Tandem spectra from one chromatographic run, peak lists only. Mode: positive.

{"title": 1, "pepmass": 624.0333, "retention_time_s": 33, "peak_list": [[622.0292, 100], [540.0057, 12], [477.9882, 5], [558.0154, 4], [393.9689, 4], [624.0335, 3], [475.9933, 3], [455.9863, 3], [415.9733, 2]]}

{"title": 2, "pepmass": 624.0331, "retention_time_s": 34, "peak_list": [[622.0291, 100], [540.0050, 13], [477.9886, 5], [558.0150, 4], [475.9926, 4], [393.9685, 4], [455.9865, 3], [413.9761, 2], [415.9706, 2]]}

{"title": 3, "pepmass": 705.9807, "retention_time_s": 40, "peak_list": [[644.0106, 100], [622.0159, 16], [622.0540, 13], [645.0164, 13], [435.9826, 10], [452.8017, 10], [340.2123, 9], [577.0627, 9], [617.9634, 9], [646.0354, 9], [602.0261, 9], [359.2410, 8], [623.3265, 8], [194.8832, 8], [476.8024, 8], [562.7559, 8], [616.9805, 8], [497.1058, 7]]}

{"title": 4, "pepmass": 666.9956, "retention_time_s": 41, "peak_list": [[622.0270, 100], [540.0042, 16], [623.0331, 13], [415.9847, 8], [622.1038, 7], [602.0194, 6], [624.0294, 6], [558.0174, 6], [478.9924, 5], [333.1390, 5], [315.9096, 5], [477.9835, 5], [575.2828, 5], [393.9782, 5], [623.1824, 4], [226.0013, 4], [246.9156, 4], [455.9843, 4]]}

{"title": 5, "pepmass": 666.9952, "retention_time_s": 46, "peak_list": [[622.0278, 100], [623.0295, 24], [602.0134, 14], [624.0349, 13], [558.0158, 10], [619.7928, 7], [622.1678, 7], [393.9674, 7], [478.4355, 6], [317.9229, 6], [415.9634, 6], [347.1941, 6], [561.0028, 5], [274.9262, 5], [493.9993, 5], [539.9988, 5], [395.9837, 5], [337.8465, 4]]}

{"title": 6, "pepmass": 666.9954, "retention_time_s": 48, "peak_list": [[622.0267, 100], [623.0280, 27], [540.0017, 16], [477.9888, 7], [170.0916, 7], [328.0251, 6], [371.2111, 6], [622.1953, 6], [349.9478, 6], [287.9404, 6], [310.0195, 6], [459.3132, 6], [456.1279, 6], [557.2192, 5], [550.0726, 5], [459.9993, 5], [520.1644, 5], [305.0001, 5]]}

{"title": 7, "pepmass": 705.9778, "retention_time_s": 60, "peak_list": [[644.0076, 100], [602.0148, 12], [705.9747, 10], [645.0094, 9], [456.0433, 9], [446.5424, 9], [630.0343, 9], [577.8939, 9], [359.2155, 9], [430.9338, 9], [310.9934, 8], [646.0161, 8], [401.9713, 8], [603.0302, 8], [203.9549, 7], [462.8903, 7], [479.9806, 7], [541.4312, 7]]}

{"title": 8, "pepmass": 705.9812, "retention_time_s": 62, "peak_list": [[644.0104, 100], [602.0247, 24], [705.9852, 24], [622.0269, 19], [646.0258, 15], [603.0213, 15], [375.2434, 12], [544.0152, 12], [592.7148, 10], [535.1317, 10], [685.9874, 10], [313.8252, 10], [462.0952, 10], [497.1281, 10], [645.0117, 10], [320.1955, 9], [607.1993, 9], [501.9929, 9]]}

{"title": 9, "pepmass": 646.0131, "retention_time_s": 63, "peak_list": [[644.0120, 100], [644.1196, 14], [303.1735, 12], [329.1783, 12], [585.4251, 11], [396.8348, 11], [480.7386, 11], [274.8966, 10], [520.0831, 10], [347.1887, 9], [627.9304, 9], [518.0180, 9], [549.7746, 9], [98.0667, 8], [522.7338, 8], [334.8428, 8], [511.1372, 8], [416.8195, 8]]}

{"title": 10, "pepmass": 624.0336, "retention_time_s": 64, "peak_list": [[622.0291, 100], [540.0055, 12], [477.9881, 5], [558.0155, 4], [455.9857, 3], [393.9688, 3], [475.9917, 3], [415.9707, 2], [331.9530, 2]]}

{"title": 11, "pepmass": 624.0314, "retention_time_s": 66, "peak_list": [[622.0287, 100], [540.0047, 12], [558.0157, 5], [477.9885, 4], [393.9695, 3], [475.9926, 3], [455.9852, 3], [415.9700, 2], [331.9526, 2], [541.0060, 2]]}

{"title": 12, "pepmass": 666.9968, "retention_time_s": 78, "peak_list": [[622.0275, 100], [540.0054, 14], [623.0323, 13], [455.9864, 6], [457.1900, 6], [123.9986, 5], [266.9204, 4], [457.9780, 4], [333.1463, 4], [125.9920, 4], [551.3603, 4], [578.9454, 4], [622.4731, 4], [648.9742, 4], [519.7113, 4], [393.9705, 4], [463.7117, 4], [516.7791, 4]]}

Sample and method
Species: Homo sapiens
Acquired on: maXis
Sample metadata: a blank or control run
Method: C18 LC-MS/MS, positive mode, maXis
Clinical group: inflammatory bowel disease
Material: stool
Data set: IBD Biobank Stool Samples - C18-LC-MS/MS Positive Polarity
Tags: Human, IBD, Stool
